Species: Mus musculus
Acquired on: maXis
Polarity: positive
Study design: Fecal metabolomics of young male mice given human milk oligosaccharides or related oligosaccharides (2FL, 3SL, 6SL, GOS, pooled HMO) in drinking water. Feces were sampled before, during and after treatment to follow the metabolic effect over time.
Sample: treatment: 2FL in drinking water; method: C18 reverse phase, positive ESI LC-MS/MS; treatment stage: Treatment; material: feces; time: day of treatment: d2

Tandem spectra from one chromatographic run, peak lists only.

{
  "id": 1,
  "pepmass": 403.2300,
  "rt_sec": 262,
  "masses": [84.0417,115.9003,116.0703,120.0817,133.0828,136.0736,150.0629,211.1491,217.1689,246.1099,289.0647,294.3691,311.1929,329.1914,330.1923,331.2086,332.2121,336.3564,341.1899,342.2299,401.2845,403.2285],
  "heights": [4.7,4.5,7.5,8.2,4.5,6.1,5.0,7.0,9.4,5.0,4.7,4.8,4.9,6.4,5.0,100.0,27.8,4.7,4.7,5.6,7.9,50.0]
}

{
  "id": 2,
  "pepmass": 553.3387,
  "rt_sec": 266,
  "masses": [110.0687,136.0713,179.0796,184.1123,188.1270,206.1364,209.1069,212.1060,249.1581,254.1528,255.1546,261.1370,279.1862,297.1961,298.1979,323.1624,325.1919,326.1956,368.2175,410.2829,438.2756,553.3306],
  "heights": [3.3,3.9,3.4,9.8,4.1,4.0,3.9,6.6,4.2,5.7,5.2,3.8,7.9,100.0,21.7,5.6,32.3,7.3,3.6,3.6,6.2,4.9]
}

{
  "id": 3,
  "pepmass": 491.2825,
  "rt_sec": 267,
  "masses": [81.0463,109.0990,120.0802,145.0992,180.1027,211.0638,229.0739,297.1507,318.1754,323.1520,333.1713,351.1836,352.1383,353.0977,366.1410,369.1974,370.2385,387.2079,419.2616,420.2656,447.2728,491.2816],
  "heights": [5.4,9.2,7.4,6.0,7.7,8.6,6.3,4.7,5.0,4.7,5.0,5.5,7.2,5.0,6.3,7.5,5.1,6.0,57.6,24.6,5.1,100.0]
}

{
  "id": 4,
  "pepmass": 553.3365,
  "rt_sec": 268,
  "masses": [95.0886,110.0741,129.1010,148.0775,184.1118,192.0741,212.1086,245.1271,247.0830,250.1683,263.1339,267.1691,297.1950,298.2008,299.2087,323.1517,325.1899,337.1188,435.2165,550.3522,551.3302,551.3853],
  "heights": [11.5,16.4,13.1,12.9,12.0,11.1,13.7,13.6,11.1,10.1,13.9,10.1,100.0,27.3,12.6,10.5,52.4,10.1,10.1,10.2,13.0,17.2]
}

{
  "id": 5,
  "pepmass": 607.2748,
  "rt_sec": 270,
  "masses": [116.0716,120.0832,129.1009,180.1018,206.0772,235.1021,245.1257,263.1029,264.1169,267.1691,303.1746,347.1534,374.1726,408.1833,436.1783,485.2336,508.2566,536.2324,545.2736,563.2420,564.2502,607.2707],
  "heights": [11.9,11.3,12.8,41.6,9.6,13.1,10.9,21.2,12.6,11.4,14.3,9.6,9.9,10.6,11.1,9.6,10.2,11.0,15.5,35.3,10.0,100.0]
}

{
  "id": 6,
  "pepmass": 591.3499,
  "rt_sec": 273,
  "masses": [91.0543,105.0700,117.0706,155.0855,179.0858,191.0868,205.1031,218.1099,233.1334,234.1370,278.1913,279.1937,280.1964],
  "heights": [1.9,3.3,4.3,1.3,1.4,3.3,1.3,1.1,19.1,3.6,100.0,20.6,2.0]
}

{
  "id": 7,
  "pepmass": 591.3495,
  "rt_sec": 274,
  "masses": [91.0551,105.0700,117.0705,155.0865,191.0859,192.0900,205.1015,233.1329,234.1372,278.1912,279.1946,280.1958],
  "heights": [2.0,3.7,4.1,2.0,2.8,1.1,1.2,18.2,3.7,100.0,19.2,2.4]
}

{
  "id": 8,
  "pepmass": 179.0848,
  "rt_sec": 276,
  "masses": [97.0273,101.1171,109.0720,111.0994,111.8844,115.0523,127.8916,132.9037,134.9420,139.8822,148.0872,152.0622,153.0709,153.1397,154.0710,154.9854,163.0442,169.0640,176.0619,176.9656,177.0709,179.0834],
  "heights": [18.1,18.1,15.7,17.3,16.8,16.2,19.4,14.1,12.2,15.2,12.2,43.6,18.6,12.2,15.2,17.8,12.5,13.8,32.5,12.5,50.5,100.0]
}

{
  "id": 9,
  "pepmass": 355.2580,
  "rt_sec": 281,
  "masses": [57.9694,93.0724,95.0809,105.0712,107.0871,119.0895,131.0865,132.0856,133.1012,135.1292,143.0910,145.0984,147.1138,159.1136,180.0996,193.0975,199.1478,209.1282,221.0711,239.1923,270.1148,337.2186],
  "heights": [41.4,66.7,50.0,49.0,100.0,63.1,42.4,35.3,38.9,38.4,49.0,53.5,81.8,40.4,39.9,37.4,45.5,48.5,41.4,37.4,38.9,37.4]
}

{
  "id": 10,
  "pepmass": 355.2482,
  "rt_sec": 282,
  "masses": [95.0848,102.9485,107.0851,109.0658,109.0990,121.1091,130.0667,135.1188,157.1014,159.1152,169.1075,173.1282,173.1711,199.1547,205.1132,241.0869,266.1388,307.1106,316.9215,336.2510,353.2266,355.2444],
  "heights": [12.2,13.0,13.4,16.8,16.8,13.0,12.4,15.8,15.0,20.6,23.1,26.9,12.2,23.1,12.4,12.9,14.4,18.5,13.4,17.7,13.5,100.0]
}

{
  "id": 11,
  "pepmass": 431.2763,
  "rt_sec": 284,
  "masses": [86.0980,107.0551,120.0852,128.0648,138.0520,145.1001,159.1235,175.0746,228.0688,269.1910,278.2187,313.8923,331.2248,332.1601,333.1720,343.2165,351.1832,355.2582,379.8277,387.2077,429.2610,431.2760],
  "heights": [9.0,9.1,9.1,14.1,9.2,9.3,9.1,9.3,9.8,9.6,11.4,9.1,9.2,12.1,11.8,9.1,21.1,11.6,9.8,18.2,15.9,100.0]
}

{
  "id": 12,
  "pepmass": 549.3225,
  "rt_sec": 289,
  "masses": [115.1184,287.1591,293.1869,350.3722,355.2629,391.2051,400.2039,400.9654,409.1852,410.1854,412.2171,427.1960,429.1909,445.2014,463.2101,464.2067,477.3051,479.3176,533.3593,547.3202,547.3504,549.3217],
  "heights": [8.9,9.7,11.3,9.0,9.9,11.4,9.2,10.4,17.3,9.9,9.0,20.5,13.4,11.0,11.4,12.5,31.4,11.6,11.8,29.8,14.2,100.0]
}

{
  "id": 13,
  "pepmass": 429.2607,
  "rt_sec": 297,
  "masses": [86.1053,143.0877,146.0995,159.1133,161.1055,162.1417,164.0891,174.1341,201.1732,209.1313,259.0627,283.2007,294.1609,329.8800,331.2350,343.9053,349.2481,359.8649,391.9447,414.3105,427.2531,429.2580],
  "heights": [14.6,25.9,15.4,15.6,14.2,12.7,16.6,17.3,14.7,16.3,13.6,16.6,13.4,12.7,15.6,14.2,19.7,18.8,15.4,12.7,14.2,100.0]
}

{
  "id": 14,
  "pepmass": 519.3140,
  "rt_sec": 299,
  "masses": [86.0972,129.0644,144.0810,158.0840,169.1331,171.0928,172.0808,181.1004,197.1083,197.1305,199.0883,200.1456,210.1281,215.1196,227.1557,279.1757,328.2043,389.2497,447.2929,448.2950,449.2956,519.3134],
  "heights": [2.2,2.0,1.5,3.7,2.1,1.6,1.6,2.0,2.1,5.1,1.8,3.8,1.6,3.5,2.5,2.2,4.5,1.9,73.2,22.6,4.8,100.0]
}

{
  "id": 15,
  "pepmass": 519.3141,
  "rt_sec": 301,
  "masses": [86.0967,113.1139,120.0808,129.0709,147.1035,200.1441,231.9398,259.1847,260.1834,331.2102,389.2496,414.2539,429.2792,431.2659,443.2602,447.2930,448.2964,449.2970,451.1822,517.2678,517.3448,519.3134],
  "heights": [1.0,0.8,0.9,1.1,0.9,1.1,0.8,1.0,1.6,0.8,0.9,0.8,0.8,0.9,0.8,71.8,19.3,2.6,0.9,0.9,1.2,100.0]
}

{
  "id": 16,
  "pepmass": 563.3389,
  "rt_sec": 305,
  "masses": [128.1088,192.1068,274.1653,283.1743,292.8975,331.8868,335.1870,363.1077,369.6678,398.2193,426.8341,429.2787,438.7404,453.9011,466.2281,491.3177,492.3213,498.7552,513.7902,556.7091,561.2895,563.3389],
  "heights": [11.1,13.8,10.0,9.3,10.3,9.3,9.5,10.2,9.9,10.2,9.6,9.6,12.3,9.7,9.7,58.4,22.7,9.7,10.0,12.5,11.4,100.0]
}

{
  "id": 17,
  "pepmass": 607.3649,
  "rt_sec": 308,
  "masses": [105.0732,116.0716,152.0713,289.1510,336.9327,426.3004,444.1284,445.4827,461.8217,463.4765,465.3829,467.2675,468.3424,488.2405,500.2704,513.0676,535.3480,554.7737,559.7199,604.3269,605.3215,607.3634],
  "heights": [9.1,13.4,9.9,14.5,10.0,10.7,10.3,9.9,9.0,9.9,9.9,13.4,9.9,9.5,9.2,9.2,21.2,9.0,9.7,17.0,9.4,100.0]
}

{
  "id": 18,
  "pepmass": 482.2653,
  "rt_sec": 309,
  "masses": [86.0976,119.0721,120.0774,126.1249,130.0629,158.0982,160.0766,166.0840,169.1368,176.1084,177.1118,188.1450,203.1168,223.1464,245.1619,259.1452,279.1632,289.1923,290.1945,317.1788,335.1872,353.1982],
  "heights": [18.4,19.9,20.4,16.8,24.8,48.2,16.6,24.8,38.5,100.0,46.2,82.2,17.8,16.6,48.5,17.3,22.2,97.5,24.8,17.4,58.9,21.7]
}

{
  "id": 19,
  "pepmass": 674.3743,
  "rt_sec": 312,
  "masses": [113.0719,116.0712,120.0817,158.1184,169.0923,181.1349,201.1238,207.1520,215.1373,225.1603,233.1688,253.1529,263.1391,271.1653,272.1678,297.1930,299.1638,340.2233,412.2428,421.1727,528.6289,536.2307],
  "heights": [4.9,7.6,10.3,5.8,4.0,4.7,4.1,5.6,4.8,14.6,5.6,6.9,16.6,100.0,19.3,4.0,4.6,5.5,7.0,4.3,4.0,6.5]
}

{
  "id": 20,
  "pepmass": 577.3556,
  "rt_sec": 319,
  "masses": [86.0962,120.0787,176.1043,177.1145,245.1640,263.1345,269.8830,289.1905,317.1874,372.1953,410.8174,422.9950,459.9103,482.7832,505.3344,505.4111,506.3399,507.3383,507.9436,509.2796,569.0858,577.3553],
  "heights": [2.5,4.8,3.5,2.2,1.7,4.2,1.7,3.0,2.5,2.3,1.6,1.6,1.8,1.7,49.4,3.8,14.9,2.8,1.6,1.8,1.6,100.0]
}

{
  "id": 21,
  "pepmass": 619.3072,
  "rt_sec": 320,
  "masses": [168.0008,274.9355,287.9477,289.9429,329.9623,331.9548,371.9663,373.9734,393.9706,395.9632,409.1705,413.9767,415.9741,455.9849,475.9953,476.2521,477.9905,522.2539,540.0060,541.0150,558.0146,619.3095],
  "heights": [8.5,10.1,8.4,14.8,10.0,16.4,7.9,8.6,34.4,8.8,10.3,11.6,21.0,34.8,20.7,8.1,37.9,9.6,100.0,15.7,44.1,28.4]
}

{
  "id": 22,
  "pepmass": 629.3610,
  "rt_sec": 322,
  "masses": [117.0697,120.0634,129.1017,130.0589,162.1645,171.1485,275.1861,358.8512,431.6630,432.1654,437.2416,438.2327,445.8017,446.4483,470.2632,493.4155,528.7424,533.3017,557.3353,558.3379,614.2213,629.3607],
  "heights": [7.4,7.0,6.9,8.6,7.5,7.1,7.8,7.5,7.4,6.8,10.1,7.3,7.0,7.0,8.1,7.0,7.5,7.2,9.6,8.2,7.8,100.0]
}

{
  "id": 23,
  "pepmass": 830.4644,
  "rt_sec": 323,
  "masses": [110.0719,129.1051,130.0515,145.0961,147.0769,227.1046,240.1339,244.1299,245.1325,287.1748,289.1772,315.1694,333.1810,334.1853,335.1847,357.2113,446.2639,474.2593,475.2603,559.3538,587.3403,588.3446],
  "heights": [2.6,2.8,4.2,2.7,12.5,7.8,3.0,100.0,17.3,9.1,3.0,3.4,69.2,13.9,2.5,7.5,3.7,10.2,5.6,3.2,8.5,4.6]
}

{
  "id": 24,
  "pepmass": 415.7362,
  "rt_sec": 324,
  "masses": [110.0624,121.1032,130.0516,130.0680,165.0940,174.0918,227.1075,243.1479,244.1322,254.1934,259.1804,270.1539,287.1789,288.1789,315.1744,321.3925,333.1808,334.1872,335.1831,368.8810,395.3130,402.2334],
  "heights": [16.9,12.4,22.2,13.0,15.9,14.3,24.4,18.1,31.3,16.7,20.2,12.8,34.2,17.0,17.3,13.2,100.0,27.9,24.2,15.9,12.7,13.0]
}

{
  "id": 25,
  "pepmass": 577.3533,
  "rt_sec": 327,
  "masses": [68.0169,86.0953,97.0293,271.0894,302.1524,310.9127,321.1718,321.6637,325.0705,366.0005,394.8154,410.4837,419.1929,432.8234,464.9160,475.4641,505.3347,506.3411,507.3404,543.7697,575.3287,577.3553],
  "heights": [6.1,5.7,6.2,5.9,6.1,5.9,6.9,5.7,6.1,6.2,5.8,6.0,7.1,5.7,6.9,8.0,44.3,30.2,8.8,7.1,7.8,100.0]
}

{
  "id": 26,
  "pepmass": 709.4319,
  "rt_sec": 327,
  "masses": [70.0269,84.0827,101.0732,115.0502,129.1054,159.0957,257.1275,289.9724,447.8317,450.3172,469.9576,471.4585,481.5041,487.6920,529.1281,542.3057,555.7627,600.2214,601.8298,622.0247,630.2685,709.4292],
  "heights": [11.3,16.2,24.3,11.0,16.7,15.2,11.6,12.3,11.8,13.0,14.0,12.8,13.7,11.6,13.2,11.1,12.5,11.1,13.0,13.0,12.5,100.0]
}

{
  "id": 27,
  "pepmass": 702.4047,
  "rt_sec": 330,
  "masses": [105.8674,116.0728,120.0874,136.0747,157.0986,158.0979,229.1608,240.0908,287.1704,315.1672,333.1819,334.1853,335.1862,343.1614,361.1745,363.1535,446.2589,474.2559,475.2570,559.3526,588.3472,700.4341],
  "heights": [9.4,14.6,9.7,14.1,14.3,17.4,20.5,10.0,12.7,18.4,100.0,31.2,9.1,9.2,9.3,9.7,23.3,24.2,12.6,9.2,10.8,9.8]
}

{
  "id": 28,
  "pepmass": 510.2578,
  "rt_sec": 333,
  "masses": [109.0990,120.0896,169.0977,251.1359,254.1240,255.1188,281.1243,282.1017,283.1469,294.9597,299.1604,300.1194,302.0936,345.3965,367.2023,384.7835,398.2117,413.2046,414.2055,437.9708,440.8253,510.2589],
  "heights": [12.0,11.5,12.2,12.2,25.5,16.3,14.1,12.5,24.1,12.8,12.7,20.8,13.0,13.5,14.3,11.5,12.5,42.6,27.0,11.7,11.9,100.0]
}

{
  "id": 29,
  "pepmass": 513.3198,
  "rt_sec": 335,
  "masses": [272.9124,282.1119,297.1887,313.1215,319.7982,323.2130,325.9959,327.1938,329.8932,333.0073,348.8857,374.3923,395.8432,413.2635,436.9855,456.0516,478.9775,495.3062,510.2599,511.2603,511.2962,513.3158],
  "heights": [10.0,10.2,9.4,11.0,10.5,8.8,9.0,14.3,13.8,10.7,8.8,9.3,10.5,11.0,9.6,9.0,9.0,13.6,19.1,10.6,9.3,100.0]
}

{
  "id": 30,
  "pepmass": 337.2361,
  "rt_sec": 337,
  "masses": [95.0870,124.0518,138.0216,152.1573,184.9802,200.9494,213.0959,215.1205,215.9201,224.0220,241.8129,242.9240,260.9092,262.9104,285.0734,295.8243,310.2961,313.2034,315.9067,319.2143,331.2130,337.2347],
  "heights": [10.9,10.7,10.7,11.4,10.9,20.5,10.3,11.2,11.4,10.9,14.2,12.0,10.3,15.0,10.4,10.3,10.3,11.0,11.4,16.7,14.8,100.0]
}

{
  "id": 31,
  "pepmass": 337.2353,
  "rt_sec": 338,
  "masses": [84.9618,124.0784,141.0107,157.1000,206.0453,207.0996,211.0693,222.2788,227.1451,230.9273,237.9396,240.9593,243.1563,244.0996,245.1257,252.1597,285.8841,307.8950,312.8999,317.1905,321.8991,337.2325],
  "heights": [9.7,8.9,9.9,9.6,10.3,9.6,9.6,9.3,10.0,11.3,9.0,9.0,9.2,9.0,10.3,9.9,9.6,9.6,10.9,10.0,9.0,100.0]
}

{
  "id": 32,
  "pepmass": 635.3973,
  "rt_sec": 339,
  "masses": [200.1470,263.1747,334.0056,346.1988,353.2042,372.6748,378.3414,384.1950,412.2053,426.4528,447.2850,451.0935,489.6520,497.0037,506.3363,563.1780,563.3747,564.3810,565.3735,586.1997,624.1696,635.3981],
  "heights": [1.2,1.3,1.5,1.4,2.0,1.2,1.2,1.6,1.4,1.3,2.2,1.2,1.3,1.4,1.3,1.4,31.2,8.1,4.1,1.4,1.4,100.0]
}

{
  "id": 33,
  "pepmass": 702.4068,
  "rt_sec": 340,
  "masses": [116.0706,158.1182,169.1320,199.1822,229.1550,243.1492,287.1763,288.1782,297.1554,315.1720,333.1813,334.1845,335.1869,361.1748,402.2372,428.2549,446.2630,474.2582,475.2628,587.3416,588.3458,644.0148],
  "heights": [3.1,2.6,1.6,2.2,4.1,3.0,11.9,2.5,2.4,1.7,100.0,17.8,3.2,4.0,1.8,1.8,5.8,8.7,3.9,4.6,3.8,2.0]
}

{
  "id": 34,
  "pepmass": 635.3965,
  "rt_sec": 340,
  "masses": [84.0481,137.1355,143.0125,175.0904,192.1153,306.0106,358.8514,361.3525,486.2354,488.4912,501.3002,505.3299,523.7684,548.9712,560.9720,563.3740,564.3773,565.3858,568.6067,613.2563,632.9212,635.3970],
  "heights": [1.1,1.3,1.3,1.1,1.1,1.1,1.2,1.1,1.1,1.2,1.4,1.2,1.1,1.2,1.6,28.1,7.0,2.9,1.5,1.3,1.1,100.0]
}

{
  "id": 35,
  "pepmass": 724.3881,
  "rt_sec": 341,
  "masses": [84.0845,101.0732,267.1509,283.1443,319.1635,349.2050,364.2209,365.2223,374.2021,521.2753,523.2878,549.2686,550.2715,567.3140,568.3256,582.3457,627.3380,628.3405,680.3572,681.3655,682.3618,724.3873],
  "heights": [7.4,6.5,7.5,7.0,6.5,6.8,78.5,15.2,9.6,14.6,26.5,21.2,8.7,8.6,9.1,6.7,7.5,6.4,52.6,13.8,17.9,100.0]
}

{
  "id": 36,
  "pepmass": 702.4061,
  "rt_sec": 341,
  "masses": [86.0967,116.0711,158.1177,169.1340,199.1802,229.1562,243.1503,259.1808,287.1765,288.1780,297.1607,333.1815,334.1834,335.1858,343.1645,361.1757,402.2427,446.2624,474.2590,475.2610,587.3428,588.3476],
  "heights": [2.1,4.4,1.8,1.5,2.7,4.5,2.1,1.8,13.6,1.8,2.0,100.0,20.9,3.1,1.6,2.0,2.1,7.5,11.4,2.6,5.2,1.7]
}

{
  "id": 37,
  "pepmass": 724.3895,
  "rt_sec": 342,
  "masses": [84.0809,86.0943,138.0566,315.1508,319.1709,364.2176,365.2285,491.9023,521.2729,522.2853,523.2915,549.2645,550.2744,565.3015,567.3204,570.7799,612.3102,615.2172,652.4346,680.3589,681.3658,724.3884],
  "heights": [10.3,10.9,15.5,13.5,12.0,100.0,11.6,10.2,16.3,12.7,16.2,13.5,11.7,15.4,15.8,12.6,12.7,13.3,10.8,29.3,26.9,84.5]
}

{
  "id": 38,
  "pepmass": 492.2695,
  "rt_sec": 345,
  "masses": [112.1146,124.1138,125.1035,158.1188,174.0957,181.0679,243.1479,259.1821,265.9327,287.1762,289.1594,290.1646,290.9753,297.1576,317.1920,321.3357,333.1801,334.1816,339.2578,343.1662,379.1654,444.2441],
  "heights": [23.2,25.2,12.5,18.2,31.9,13.4,30.5,14.3,12.5,24.1,21.4,19.1,12.7,14.7,15.1,12.7,100.0,16.7,13.8,15.2,12.5,15.6]
}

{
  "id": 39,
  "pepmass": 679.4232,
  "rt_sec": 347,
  "masses": [127.0433,129.1034,166.0611,233.0646,282.1419,291.1992,294.1103,322.9664,345.0568,357.2078,456.7949,459.1006,500.2710,545.9824,558.7333,559.9510,564.7360,615.8685,621.4230,655.3322,656.9974,679.4231],
  "heights": [14.1,15.8,12.1,10.9,11.6,11.2,19.2,11.1,12.6,11.1,14.6,13.1,12.1,12.2,11.2,11.1,11.4,11.9,15.3,11.1,12.6,100.0]
}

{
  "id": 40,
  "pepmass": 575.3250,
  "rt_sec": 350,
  "masses": [116.0708,124.1130,158.0959,172.1202,210.0942,229.1519,242.0880,262.9231,271.1807,272.1825,299.1726,300.1771,308.0414,319.1823,347.1855,365.8482,382.1558,410.1252,422.1693,443.8104,451.3301,498.4183],
  "heights": [12.9,15.1,13.4,15.6,11.8,15.6,11.3,10.6,100.0,11.8,37.7,11.4,11.8,32.3,11.4,10.6,10.6,10.6,10.0,10.6,10.3,9.9]
}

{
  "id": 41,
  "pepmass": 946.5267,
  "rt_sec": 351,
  "masses": [116.0700,136.0747,229.1555,263.1378,264.1436,287.1753,315.1700,316.1714,384.2292,412.2206,428.2523,462.2382,463.2413,497.3089,525.3061,541.3409,569.3327,577.3027,578.3008,603.3160,716.4026,831.4675],
  "heights": [31.4,28.0,55.9,99.3,31.6,45.6,100.0,29.2,48.0,73.5,31.2,65.1,35.1,33.2,53.4,50.0,53.0,62.5,43.1,33.7,47.0,61.0]
}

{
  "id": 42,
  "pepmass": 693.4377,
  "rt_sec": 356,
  "masses": [129.1041,131.1405,195.0806,231.1082,238.1176,436.2155,446.8519,449.0443,453.3218,470.2035,498.7871,511.3950,523.0866,526.7713,531.2614,550.9696,574.7863,606.5797,621.4185,622.4283,623.4184,693.4382],
  "heights": [2.9,1.8,1.5,1.5,1.7,1.5,1.5,1.7,1.5,1.5,1.5,1.5,1.8,1.5,1.7,1.6,1.6,1.5,19.2,6.5,1.8,100.0]
}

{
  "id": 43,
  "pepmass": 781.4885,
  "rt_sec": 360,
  "masses": [84.0809,110.0980,186.0877,203.0911,219.0747,232.1489,259.0981,296.1936,324.8806,343.1613,353.2063,370.2113,455.1945,526.3150,567.2709,640.2193,656.3555,657.3847,663.3354,663.8892,710.5878,781.4927],
  "heights": [9.1,10.6,9.1,9.2,9.6,12.5,8.9,9.2,10.0,9.7,9.3,17.0,9.1,10.0,9.2,10.0,9.7,9.1,14.6,9.2,10.6,100.0]
}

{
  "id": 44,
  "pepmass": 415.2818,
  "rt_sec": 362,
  "masses": [119.0856,148.1211,149.1026,159.1159,219.1835,252.9179,258.8805,270.9246,311.8106,321.8812,325.2102,330.3823,339.0638,347.1537,357.2733,358.2943,358.3771,363.1346,388.2894,398.2276,413.2628,415.2782],
  "heights": [10.8,7.4,11.0,7.3,7.6,7.5,8.6,7.9,8.8,8.0,8.2,15.4,7.4,9.0,13.7,12.3,12.6,7.4,8.5,7.8,21.0,100.0]
}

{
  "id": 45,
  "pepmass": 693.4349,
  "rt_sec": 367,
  "masses": [147.1090,149.0928,288.1100,412.9561,423.2932,439.8573,441.8274,459.8459,493.7778,519.7949,525.8586,535.7469,538.5251,539.1573,571.2690,575.3148,580.7443,621.4168,638.9267,658.6437,691.4196,693.4393],
  "heights": [18.1,20.0,17.3,18.9,18.7,17.3,18.1,17.8,20.0,20.0,19.7,20.0,21.1,18.1,17.6,23.8,19.2,28.6,19.5,21.4,31.3,100.0]
}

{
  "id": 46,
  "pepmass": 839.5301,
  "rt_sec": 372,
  "masses": [102.0548,110.0695,137.1122,139.0885,178.1390,230.1285,296.1729,317.7535,382.1245,442.1867,478.2550,487.0685,487.7487,523.1815,562.7766,600.9421,603.3909,615.7101,666.2213,718.2173,733.6213,839.5329],
  "heights": [18.9,14.4,11.3,10.9,11.1,10.5,17.1,13.3,11.1,11.6,11.3,13.3,11.3,10.6,11.7,10.9,11.9,10.9,10.9,10.8,10.6,100.0]
}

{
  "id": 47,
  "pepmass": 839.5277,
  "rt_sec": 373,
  "masses": [86.0980,101.8702,129.1024,149.0734,150.0629,152.0640,158.9647,166.0840,171.1148,185.1721,365.0957,447.1754,522.2316,564.3293,594.7593,615.7497,647.2307,672.6905,679.8314,709.6708,767.5165,839.5342],
  "heights": [35.3,15.2,13.3,13.5,13.3,13.3,15.8,13.5,15.0,15.4,13.1,14.6,14.0,13.1,14.8,15.4,13.5,14.4,14.0,14.6,23.6,100.0]
}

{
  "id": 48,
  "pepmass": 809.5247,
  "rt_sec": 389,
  "masses": [54.8918,84.0864,86.1073,120.0962,121.0808,130.0676,153.1005,231.1264,263.1103,277.1753,371.1913,374.2347,402.8630,472.2491,472.7028,537.7695,585.8439,653.4966,737.5009,738.4999,738.5682,809.5209],
  "heights": [4.4,5.1,4.6,5.1,6.0,4.8,8.0,6.7,4.7,4.5,4.4,4.5,5.0,4.8,4.5,5.5,5.2,4.5,6.4,6.3,4.7,100.0]
}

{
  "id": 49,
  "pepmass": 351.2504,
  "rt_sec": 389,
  "masses": [140.9541,144.0892,153.1324,182.1012,202.0867,212.9131,217.8847,218.0843,229.9793,247.0280,254.8820,260.9125,265.9556,276.9040,279.1414,290.8975,293.9127,307.8846,321.9028,335.3150,346.2359,351.2487],
  "heights": [13.5,12.2,12.7,12.5,12.7,11.6,11.8,13.1,12.7,11.6,11.4,14.6,13.5,20.0,19.4,17.6,13.3,16.4,12.9,11.6,12.3,100.0]
}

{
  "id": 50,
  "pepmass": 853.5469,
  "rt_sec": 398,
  "masses": [86.0942,120.9910,149.0201,159.0056,213.1190,286.1530,313.1109,407.2357,410.1978,456.2426,471.8244,522.1956,522.8136,531.3024,547.3496,600.6550,640.7525,665.8062,685.6859,740.6763,776.3157,853.5470],
  "heights": [11.5,11.8,12.2,11.5,13.4,11.3,12.2,13.2,11.3,12.6,12.2,13.5,20.0,12.6,11.6,11.1,11.8,12.0,13.0,14.1,12.4,100.0]
}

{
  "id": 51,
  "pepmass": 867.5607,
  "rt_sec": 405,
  "masses": [102.0529,110.0667,117.0892,185.1750,199.1109,247.1436,270.1313,298.0990,392.1790,592.7254,618.7235,659.8644,673.3683,709.9787,714.2227,744.9840,768.8734,782.3156,795.5305,796.5446,843.9640,867.5607],
  "heights": [5.4,6.4,8.1,5.5,6.1,5.8,5.8,5.8,6.0,5.5,7.2,5.5,6.1,7.1,5.5,7.3,5.9,5.5,9.1,7.5,5.5,100.0]
}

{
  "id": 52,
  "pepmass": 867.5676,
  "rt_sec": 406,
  "masses": [129.1045,159.0985,174.0766,243.1317,245.0778,247.1281,285.1453,285.1855,287.1226,439.3035,474.1667,500.8183,558.0806,563.7965,575.1392,576.3174,603.2405,634.7537,663.1880,734.6512,773.3668,867.5655],
  "heights": [7.1,6.6,8.1,6.8,7.7,6.7,10.8,6.9,6.7,6.5,6.6,6.8,8.3,7.1,6.7,7.6,6.6,7.7,6.9,8.6,6.7,100.0]
}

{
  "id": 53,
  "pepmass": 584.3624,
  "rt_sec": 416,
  "masses": [111.0784,131.0732,174.0396,294.8744,328.8411,329.2162,339.8952,351.6872,371.9382,390.3408,392.8625,411.3298,450.8193,476.8174,476.8608,501.9663,506.9313,521.8412,548.3542,548.8488,549.3414,584.3613],
  "heights": [15.4,13.2,12.8,15.0,13.0,12.6,13.4,14.4,13.0,14.0,14.0,16.8,14.6,13.6,12.6,12.8,14.0,13.2,51.0,17.6,22.1,100.0]
}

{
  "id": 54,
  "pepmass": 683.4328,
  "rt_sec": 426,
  "masses": [115.0736,155.1537,157.0961,158.9680,175.1351,255.1548,302.1385,329.1908,345.2422,346.2467,357.2338,391.1817,404.1404,460.9807,483.9061,498.2718,577.4675,600.3137,612.0609,630.9122,681.4003,683.4311],
  "heights": [4.2,3.5,4.4,3.5,3.8,3.8,4.0,3.7,3.6,3.7,3.8,3.7,3.9,3.6,4.4,3.9,3.7,3.7,4.1,4.0,4.4,100.0]
}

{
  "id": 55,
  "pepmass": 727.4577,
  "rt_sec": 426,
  "masses": [96.9255,125.0835,200.8421,250.9426,300.8923,322.1629,398.4021,421.8548,429.8296,454.7744,476.3225,502.7682,510.5048,553.4123,563.2390,600.6255,614.8868,629.4799,642.7415,643.6893,720.2328,727.4611],
  "heights": [6.1,5.1,7.0,6.9,7.2,5.7,6.3,7.1,6.0,5.1,6.2,5.9,5.0,5.4,5.4,5.6,5.0,5.4,6.7,6.0,5.8,100.0]
}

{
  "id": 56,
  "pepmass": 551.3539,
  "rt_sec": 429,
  "masses": [93.0200,115.0225,155.0696,169.0893,171.0568,199.0908,213.0697,215.0872,271.3414,277.2148,297.2426,301.1394,317.1952,332.8512,357.2151,368.8660,371.0608,377.0046,443.7686,492.5728,512.3257,551.3549],
  "heights": [4.7,4.0,4.0,4.2,4.9,4.5,4.5,4.4,5.4,4.3,4.2,4.7,4.3,5.1,4.4,5.4,4.2,4.3,5.0,4.1,5.0,100.0]
}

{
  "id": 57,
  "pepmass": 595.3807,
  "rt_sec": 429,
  "masses": [84.0845,86.0943,104.1095,135.0090,173.1256,201.1212,209.0926,283.9277,301.1510,301.1847,332.2276,343.1699,355.2302,437.1099,439.2113,482.1322,504.3117,522.1136,549.1368,562.3485,591.2281,595.3799],
  "heights": [4.1,4.8,4.1,5.0,4.8,5.7,3.8,3.7,5.4,3.6,3.6,6.4,3.6,4.1,3.7,4.1,4.0,4.1,4.0,9.6,4.1,100.0]
}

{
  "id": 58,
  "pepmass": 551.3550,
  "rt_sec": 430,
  "masses": [156.0762,186.0870,193.0146,233.1798,259.1363,262.0470,321.0826,324.0389,327.2208,346.1875,349.2420,369.3547,372.9318,381.2080,396.8600,411.3539,485.7927,512.3435,518.3241,547.8518,549.3511,551.3557],
  "heights": [4.1,3.7,3.6,3.4,3.6,3.6,4.1,3.9,3.4,3.9,4.0,4.1,3.5,3.7,3.8,4.0,3.7,3.9,4.8,3.8,3.7,100.0]
}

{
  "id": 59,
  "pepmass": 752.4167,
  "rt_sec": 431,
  "masses": [86.0985,101.0711,129.1037,173.1276,187.1446,199.0701,200.1029,201.1252,213.0695,229.1205,231.0807,244.0946,284.1589,286.1385,298.1024,315.1300,341.1270,385.2102,456.1573,457.1518,474.1637,587.2501],
  "heights": [45.0,34.2,70.2,46.9,44.0,35.6,41.6,100.0,45.8,68.4,53.1,86.0,41.8,76.8,44.0,36.3,48.7,35.3,55.8,37.6,68.1,41.0]
}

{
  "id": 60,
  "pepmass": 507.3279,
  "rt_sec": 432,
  "masses": [111.0428,124.0938,141.0744,173.0446,178.9599,222.9104,242.8990,270.3141,280.8610,283.9176,284.8698,321.3784,340.2211,355.2077,360.8878,400.9894,409.7830,487.1871,487.2880,489.1680,500.0751,507.3292],
  "heights": [9.1,6.5,7.3,6.2,6.0,6.3,6.6,8.1,5.5,6.0,7.4,5.8,7.6,5.5,11.5,5.9,5.6,5.8,6.8,6.3,5.7,100.0]
}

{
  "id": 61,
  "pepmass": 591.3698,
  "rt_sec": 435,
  "masses": [84.0790,163.1136,176.1336,181.8141,253.1170,274.8862,283.0106,284.2929,311.2534,318.1435,390.3604,397.8983,419.8279,420.3495,475.1890,481.1607,483.2766,555.3519,556.3672,562.1497,562.8781,591.3691],
  "heights": [14.9,12.7,14.0,12.7,13.6,12.9,13.1,13.1,17.3,12.5,13.1,12.2,12.9,15.3,12.2,12.4,11.8,12.5,12.0,12.5,18.5,100.0]
}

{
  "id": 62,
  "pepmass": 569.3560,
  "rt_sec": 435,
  "masses": [117.0504,118.0980,135.0806,148.9400,163.0899,270.3174,277.1155,281.1409,291.1448,297.2366,299.0640,300.9268,329.2522,331.2029,339.2211,359.8802,378.8518,428.8369,446.3603,533.3478,567.2943,569.3531],
  "heights": [7.9,9.1,8.2,7.9,8.5,7.9,10.4,8.8,10.2,7.9,7.9,8.4,8.2,8.7,7.9,7.9,8.2,9.9,9.6,16.3,10.5,100.0]
}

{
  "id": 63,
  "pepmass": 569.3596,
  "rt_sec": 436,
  "masses": [86.0980,99.0825,158.9690,198.0683,255.1707,300.8810,301.1752,303.1380,318.9880,323.2629,324.2609,353.3669,381.3324,386.1613,392.2362,432.8354,438.2496,453.2411,495.2015,507.3052,560.2190,569.3582],
  "heights": [8.9,9.2,9.1,8.0,7.0,7.6,7.2,12.0,7.3,10.2,7.0,7.3,8.5,7.3,7.1,7.4,8.3,7.1,7.8,7.6,7.2,100.0]
}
